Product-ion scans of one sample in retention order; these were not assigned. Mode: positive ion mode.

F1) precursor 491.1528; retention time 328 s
104.9799 129
105.0350 463
119.0797 116
124.0304 122
141.0950 127
149.0323 165
149.0620 437
160.0727 140
160.9895 123
181.0800 167
184.0771 122
191.1020 198
193.1260 144
197.0138 247
197.1525 154
213.1600 116
215.1438 171
233.0703 116
233.0867 146
243.1755 127
265.1341 122
267.0408 156
277.2073 188
282.1013 120
285.0801 199
312.1290 131
316.1859 127
334.0941 999
335.0749 163
345.0562 165
359.2154 131
371.0847 416
390.0469 125
475.0539 287
475.1058 424
489.2899 175

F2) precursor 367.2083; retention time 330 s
96.0443 46
109.1021 47
179.1064 44
193.1276 34
207.1004 260
207.1301 31
208.0990 124
212.0957 32
221.1135 98
226.1424 31
243.0842 30
249.1353 49
251.1279 42
253.1043 45
267.1552 31
275.1942 37
291.1534 37
291.1867 149
349.1671 36
349.2347 67
350.2307 44
365.1348 999
365.2141 82
367.2086 300

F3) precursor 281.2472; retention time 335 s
83.0820 345
97.0630 208
97.1007 999
98.1082 215
109.1032 275
110.0647 208
111.1188 204
119.0812 208
123.1167 498
125.1305 368
127.0792 212
134.0917 275
137.1304 423
139.1356 241
141.0915 271
143.0998 208
150.0166 249
153.1668 349
156.1467 357
165.1669 200
167.1199 401
171.1339 212
178.1443 227
179.1869 245
187.0957 208
189.1600 349
193.0716 200
193.1498 267
207.1753 234
233.8535 204
245.1852 200
245.2159 498
253.2669 234
256.0210 204
263.2437 899
264.2347 223

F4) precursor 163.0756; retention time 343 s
105.0279 166
107.0490 75
119.0466 53
122.9753 81
163.0733 999

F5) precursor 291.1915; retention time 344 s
83.0524 6
99.0404 7
105.0683 5
110.0614 7
111.0791 9
135.1079 6
137.0985 12
140.1129 7
151.1017 5
165.1181 7
167.1386 6
177.1109 6
179.1100 7
185.0912 6
192.1364 10
193.1164 5
203.1831 5
219.1266 5
220.1426 6
223.1474 5
229.1762 6
237.1307 6
248.1597 8
252.1660 6
255.0506 5
265.2197 8
275.0635 6
275.1985 26
289.1865 6
291.1907 999

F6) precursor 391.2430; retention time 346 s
86.0987 53
95.0714 60
96.0920 57
110.0674 58
135.0671 64
153.0470 56
163.1063 53
165.1214 68
171.0930 95
183.1435 65
195.0670 107
195.1043 53
213.1221 73
221.0540 69
231.1464 65
233.2086 56
236.1981 65
240.1185 88
244.2173 79
245.2230 83
249.1620 55
261.1864 63
263.2396 171
264.2401 82
279.2365 112
291.1184 131
303.2147 65
329.1560 55
335.2038 57
337.2557 76
347.1390 55
353.2682 72
354.2697 94
372.2659 83
389.2451 56
391.2453 999

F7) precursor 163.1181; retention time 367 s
105.0613 359
106.0654 20
163.1181 999

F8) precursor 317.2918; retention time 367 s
95.1156 11
97.0949 33
105.0644 11
106.0706 15
111.1428 23
149.0982 350
150.1004 82
151.1676 13
173.1402 21
188.1777 18
189.1606 22
191.1963 30
198.8105 15
216.2293 19
264.2975 20
283.2830 16
314.1522 11
315.2712 12
317.2924 999

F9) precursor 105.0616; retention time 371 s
95.0743 54
105.0612 999

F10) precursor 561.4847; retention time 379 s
97.1042 110
121.0688 113
125.0985 123
125.1339 91
133.0838 384
163.0758 301
163.1140 140
164.0804 108
165.0877 259
177.1097 249
189.1005 246
193.1401 92
221.1398 116
227.1240 561
247.2058 86
253.1383 143
267.1557 141
279.2302 119
283.0929 93
291.2365 173
295.2283 84
307.1196 118
371.2435 999
372.2554 204
397.2178 352
399.2563 93
407.1988 86
415.2334 381
416.2461 94
451.2297 175
541.2684 141
541.3387 393
543.3624 104
558.8074 141
559.3127 228
561.4854 230

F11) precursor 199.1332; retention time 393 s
87.0410 87
95.0413 69
95.0840 101
135.1106 103
153.1353 143
181.1516 20
199.1312 999

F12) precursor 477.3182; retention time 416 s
123.0065 63
133.1043 51
141.0193 114
159.0323 118
165.1212 59
167.0709 60
169.0136 374
183.0920 73
187.0247 819
197.0106 68
197.0752 61
205.0817 61
215.0162 458
243.0798 128
247.1296 116
261.1440 75
271.0434 183
271.0831 788
272.0741 60
279.1650 96
293.1711 123
299.1475 146
317.2055 113
319.2216 98
325.1963 123
327.1429 161
335.1597 84
335.2152 388
336.2236 98
345.1489 96
350.2112 54
401.2075 134
417.2976 70
475.2642 142
475.3317 98
477.3118 999

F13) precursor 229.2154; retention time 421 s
85.1014 844
89.0564 999
97.1040 433
103.0723 743
112.1259 433
117.0861 286
118.0892 519
157.1020 410
159.1369 294
163.1395 612
173.1010 372
173.1172 232
177.0833 627
184.1381 550
191.1630 705
210.2025 310
211.1301 418
211.2092 387
212.1980 372
213.1056 232
213.1406 341

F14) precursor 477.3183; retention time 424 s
86.0923 67
123.0093 73
123.0800 116
143.1073 250
164.0603 64
167.0726 188
182.0626 66
183.0984 438
184.0917 64
191.1472 66
194.1605 71
195.1086 86
201.0942 62
220.1452 70
221.1160 661
235.1291 110
236.1110 63
247.1402 204
249.1439 578
250.1528 92
263.1581 134
279.1248 62
283.1777 85
317.2152 260
318.2088 67
319.1958 82
319.2235 104
320.2293 95
335.2186 999
336.2181 285
337.2353 160
339.1975 68
406.2431 79
475.3107 147
475.3482 140
477.3187 917

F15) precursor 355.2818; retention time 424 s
105.0244 38
105.0742 39
107.0794 67
121.0949 68
123.1160 59
139.1033 41
141.1226 43
166.1330 37
175.1530 56
192.0721 47
197.0772 52
197.1076 43
199.1269 39
209.1323 39
213.1364 62
213.1797 42
222.0498 45
225.0765 42
227.1624 53
243.0894 39
245.2300 48
246.2378 45
249.1164 39
253.1884 39
264.2422 45
277.2179 43
294.2107 50
309.3087 52
317.1939 44
319.2157 45
321.2261 46
321.2856 43
335.2629 39
339.2867 62
353.2649 190
355.2787 999

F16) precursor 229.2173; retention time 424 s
103.0741 554
107.0712 392
133.1041 377
167.1471 369
174.1267 353
175.1453 438
187.1358 246
188.1414 554
210.1186 546
211.1378 999
213.1545 546
217.1026 407

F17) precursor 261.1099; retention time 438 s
95.0909 19
97.1019 23
107.0894 26
201.1633 9
219.2175 14
234.8647 20
242.1399 9
243.1171 22
243.2180 20
245.2275 54
259.1970 13
261.1102 999

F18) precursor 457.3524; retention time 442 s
140.1080 82
141.0529 54
151.1132 58
167.0845 59
168.1376 49
171.1292 64
181.0368 52
181.0729 47
189.1359 47
192.0673 45
198.1609 53
203.1687 46
213.1501 95
215.1258 48
219.2128 45
235.1676 46
241.1328 49
250.2265 60
255.2159 58
258.1776 49
279.2284 59
283.1536 160
284.1639 72
285.2302 47
310.2755 49
311.2325 57
339.2997 62
367.2990 53
391.2203 51
401.3606 46
418.3119 51
439.3726 69
441.3278 48
455.3162 91
455.3424 132
457.3483 999

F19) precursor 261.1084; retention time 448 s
109.1057 38
133.1633 7
148.0705 37
191.1813 31
261.1060 999

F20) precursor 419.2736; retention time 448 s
109.0985 115
125.0880 160
128.1084 124
130.0741 144
139.1164 75
149.0992 104
157.1073 93
167.0428 115
167.0656 259
167.0818 177
175.1166 151
192.0829 109
193.1252 113
197.1348 122
207.0996 483
209.1380 111
219.1574 89
230.1558 102
233.0675 73
262.1585 93
266.1619 202
275.1398 188
275.1978 999
276.1982 226
292.1999 115
293.1834 82
295.2145 75
317.2599 89
345.2188 144
375.2713 109
381.2202 106
383.3408 173
399.3179 131
417.3091 73
417.3626 137
419.2693 186

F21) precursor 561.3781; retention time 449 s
107.0031 82
140.0491 78
153.0923 95
163.0818 84
166.0993 83
179.0677 76
199.1257 74
203.1287 76
207.0811 108
207.1038 213
207.1329 296
208.1426 163
249.1107 101
249.1429 770
251.1243 302
260.1835 86
261.1032 83
265.2149 82
266.1493 79
267.1541 521
268.1315 87
268.1603 190
269.1708 87
279.1169 86
279.2205 92
286.1738 77
298.1375 168
309.2027 91
313.1662 78
335.2220 244
355.2494 82
501.3289 100
546.4091 118
559.3392 223
559.4048 184
561.3783 999

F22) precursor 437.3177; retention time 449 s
83.0858 80
95.0905 82
109.1033 152
122.0901 68
135.1122 72
136.0687 74
147.0967 106
149.0914 86
151.0991 73
171.1028 72
176.1198 78
177.1232 573
178.1300 133
181.0887 129
182.0750 78
184.0766 79
191.1357 76
195.1300 81
207.0982 999
207.1327 71
208.1051 107
221.1174 97
239.1167 88
268.2422 82
279.2378 100
293.2083 228
305.2410 77
311.2133 139
319.1982 114
319.2283 80
320.2247 129
389.3497 86
417.3418 106
419.3242 96
435.2265 97
435.3257 83

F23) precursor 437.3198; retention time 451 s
105.0696 60
142.1080 72
159.0529 64
177.1253 841
178.1327 102
181.0842 126
189.1098 63
191.1363 143
191.1822 72
195.1377 198
207.0990 999
207.1447 65
208.0994 142
208.1441 90
211.1047 64
211.1362 63
214.1475 70
221.1144 71
238.1410 74
239.1497 100
279.2259 86
279.2456 87
293.2068 223
294.2232 68
297.2309 86
308.2194 67
309.2115 82
319.2183 147
320.2266 147
321.2093 60
321.2423 112
417.3092 81
421.3407 89
435.3011 72
435.3395 75
437.3183 111

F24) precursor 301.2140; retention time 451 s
84.0814 588
95.0844 999
125.0869 837
129.0910 881
136.9577 676
147.0755 676
159.0970 764
188.1526 867
191.1008 720
207.2044 911
225.0564 720
225.1926 661
258.2486 764
263.7467 485
267.0978 999
272.1886 749
283.2677 705

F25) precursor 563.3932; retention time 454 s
124.0462 148
165.0883 170
170.1103 73
194.1430 118
203.1125 74
207.1001 308
207.1343 904
208.1037 79
208.1387 116
211.0765 66
221.1156 96
236.1872 90
249.1456 385
250.1465 92
251.1248 451
263.1356 73
266.1508 147
267.1574 648
268.1536 101
270.1626 132
281.1395 78
283.1558 73
283.2646 86
298.1385 214
299.1257 107
301.1672 104
325.1951 92
335.2266 108
337.2386 115
491.3190 75
501.3535 119
560.3757 111
560.4276 90
561.3781 400
561.4713 98
563.3928 999

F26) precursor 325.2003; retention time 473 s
85.0605 35
111.1192 40
125.0952 30
135.1105 31
139.1088 50
141.1242 25
156.1389 26
157.1199 36
163.1448 26
165.1658 36
173.0416 39
175.1565 27
177.1622 35
179.1711 35
193.1183 30
195.1790 34
197.1214 28
202.1059 20
205.1261 24
227.2000 29
234.2180 31
245.2332 36
247.2068 24
247.2227 21
248.2569 21
265.1389 29
265.2516 112
266.2523 29
266.2737 35
271.2302 41
283.2661 117
307.2665 23
308.2400 31
323.1449 32
323.1724 55
325.1964 999

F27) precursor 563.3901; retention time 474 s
121.1022 101
125.1008 87
177.0969 108
181.1384 134
194.1543 808
207.0928 365
207.1343 700
208.1150 122
208.1423 98
209.1505 128
210.1623 165
221.1119 132
225.1023 159
239.0908 90
249.1485 200
250.1866 128
251.0968 119
251.1221 242
252.1338 129
265.1441 186
266.1486 104
267.1544 227
268.1346 92
279.1598 140
293.2286 90
298.1354 330
308.1539 105
324.2887 116
376.1592 93
386.2082 96
395.2328 155
447.2673 117
547.4203 98
560.3948 107
561.3641 270
563.3851 999

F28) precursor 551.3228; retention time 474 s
82.9348 107
115.0655 129
121.1031 109
154.1246 125
165.0555 156
169.0429 113
191.1477 125
199.1369 120
207.1375 105
213.1426 120
227.1634 120
249.1556 191
250.1650 107
253.1574 243
270.1587 118
276.9563 134
277.2194 129
278.2205 109
293.2045 116
307.1572 120
323.2661 160
325.1292 120
326.2329 109
327.2035 189
339.2856 116
356.1803 107
387.2373 118
408.2714 105
505.3784 125
531.4409 105
536.3735 124
548.3504 229
549.2334 107
549.3741 999
549.4709 183
551.3173 625

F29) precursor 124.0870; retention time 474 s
110.2411 22
124.0895 999

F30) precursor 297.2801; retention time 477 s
99.0722 286
111.0813 329
119.0931 194
123.1219 227
124.1225 373
125.0938 616
137.1293 319
151.1097 221
155.1468 394
177.0942 340
183.1186 173
184.1303 281
187.0750 103
189.1117 243
231.1975 448
233.2207 276
239.2333 265
241.1676 227
241.1912 162
249.2352 303
257.2480 351
260.1660 238
262.2298 238
266.0735 227
275.2565 178
277.1878 211
277.2178 276
278.1743 616
278.2216 999
279.2194 394
295.2440 292
295.3023 351

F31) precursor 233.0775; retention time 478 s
233.0303 205
233.0796 999
233.1576 91
233.4548 19

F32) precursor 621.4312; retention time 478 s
135.1136 172
151.1524 86
152.1041 90
164.0829 97
165.0885 163
166.0969 86
167.1820 95
199.0778 90
207.1041 411
207.1355 999
223.1120 93
231.1668 96
251.1012 90
263.2146 99
265.1468 409
267.1518 188
268.1528 124
279.1579 164
290.2123 183
291.1370 97
293.1676 84
298.1242 95
307.1581 97
308.2342 89
315.2402 89
324.2328 87
340.1837 84
341.2995 218
351.1830 103
377.2658 105
410.2925 84
450.3157 96
539.9606 96
619.4176 173
619.4517 202
621.4314 656

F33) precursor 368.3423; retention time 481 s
111.1125 217
123.1153 118
145.0900 137
147.1070 143
159.1147 321
165.1697 277
171.1215 132
183.1299 151
184.1546 162
185.1303 200
187.1224 236
199.1487 132
199.1696 217
213.1299 167
220.7714 121
224.2002 145
227.1581 140
229.1577 214
229.1896 145
233.2333 126
241.1980 156
242.1656 148
243.9729 134
247.2263 132
249.2662 154
255.1815 132
259.1591 126
260.2350 140
270.2266 151
279.1832 124
281.2198 118
310.2973 192
321.1774 162
353.2962 134
366.0942 250
366.1435 999

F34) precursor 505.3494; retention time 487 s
126.1084 115
189.1217 130
194.1450 110
213.1487 435
215.1079 122
222.1517 159
223.1934 142
229.1859 108
236.2117 142
241.1139 139
249.1073 122
251.1928 110
258.1801 118
268.1992 125
269.2477 118
276.1591 110
291.1776 108
293.2347 125
293.2553 137
303.2194 135
319.2299 125
334.1996 122
353.2301 118
361.2684 720
363.2456 235
367.2490 161
383.1827 120
390.2965 142
407.2604 115
445.0789 120
463.3531 127
487.3456 139
488.3746 135
489.3677 132
503.3461 175
505.3521 999

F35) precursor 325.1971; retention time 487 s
95.0830 64
99.0829 78
109.1056 79
126.1376 73
161.1294 31
169.1039 80
172.1213 87
182.1496 92
196.7908 38
233.1752 39
248.2530 45
256.1708 73
265.2647 38
283.2776 61
289.1291 69
323.1837 115
323.2768 48
323.3065 57
325.1973 999

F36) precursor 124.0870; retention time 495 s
123.9936 124
124.0889 999

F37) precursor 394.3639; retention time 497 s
107.0791 293
109.1069 261
121.1033 166
130.1196 999
130.9247 54
135.1228 224
139.1157 127
147.1168 311
159.1152 80
161.1248 206
203.1116 181
205.1918 119
213.1675 203
221.2147 123
237.2043 188
243.2098 119
258.1221 192
263.1930 214
271.2343 134
273.2420 123
277.1549 123
289.1964 210
299.1956 174
333.2282 101
377.2897 130
377.3292 271
392.2416 94
392.3103 109

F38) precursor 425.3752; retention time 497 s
85.0271 94
94.0797 109
95.0862 167
109.1038 176
151.1476 91
161.1317 130
163.1466 201
168.1436 94
171.0897 97
172.1398 107
180.9855 298
182.1514 100
187.1454 158
203.1780 185
205.1854 250
207.1728 116
217.1844 258
221.1913 106
227.1722 89
231.2181 94
232.2189 116
245.1973 130
245.2213 137
255.2109 103
269.2073 125
269.2318 110
271.2421 194
272.2453 116
285.2556 173
311.2775 244
329.2650 128
350.1792 104
406.3149 109
407.3560 208
408.3921 92
425.3721 999

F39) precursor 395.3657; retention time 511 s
81.0729 591
93.0684 612
95.0919 826
112.0913 438
123.1234 561
137.1272 377
144.0941 500
144.1104 469
145.0888 500
146.0826 520
146.1089 561
147.1155 703
153.0870 703
159.1182 999
163.1421 714
173.1242 530
175.1559 724
177.1465 530
191.1911 418
202.1525 418
203.1799 510
213.1683 663
229.1512 418
229.1903 530
241.1967 448
242.1991 571
252.1968 448
252.2552 591
277.2296 428
279.2465 642
351.3083 459
353.3105 551
377.3897 469
379.2812 428
393.3020 500
393.3625 428

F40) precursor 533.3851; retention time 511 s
130.0914 75
135.1171 84
193.1345 81
199.1330 120
201.1495 104
237.1349 169
238.1546 56
241.1867 72
253.1903 66
257.2067 72
260.1599 76
278.1807 63
296.2469 85
297.2907 66
306.1952 60
307.2099 153
319.9861 100
323.2502 119
323.2973 78
324.3090 59
341.2310 56
345.2783 75
347.2534 65
361.2483 73
363.2670 157
377.2504 69
445.3712 165
490.3610 76
513.3423 72
515.3974 85
517.3347 73
531.2930 57
531.4116 176
531.4597 60
531.8470 79
533.3819 999

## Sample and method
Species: Homo sapiens
Instrument: maXis
Extract: 80% methanol
Material: skin swab
Clinical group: deceased
Method: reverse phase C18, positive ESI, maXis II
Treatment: decomposition of donor body outdoors
Dataset: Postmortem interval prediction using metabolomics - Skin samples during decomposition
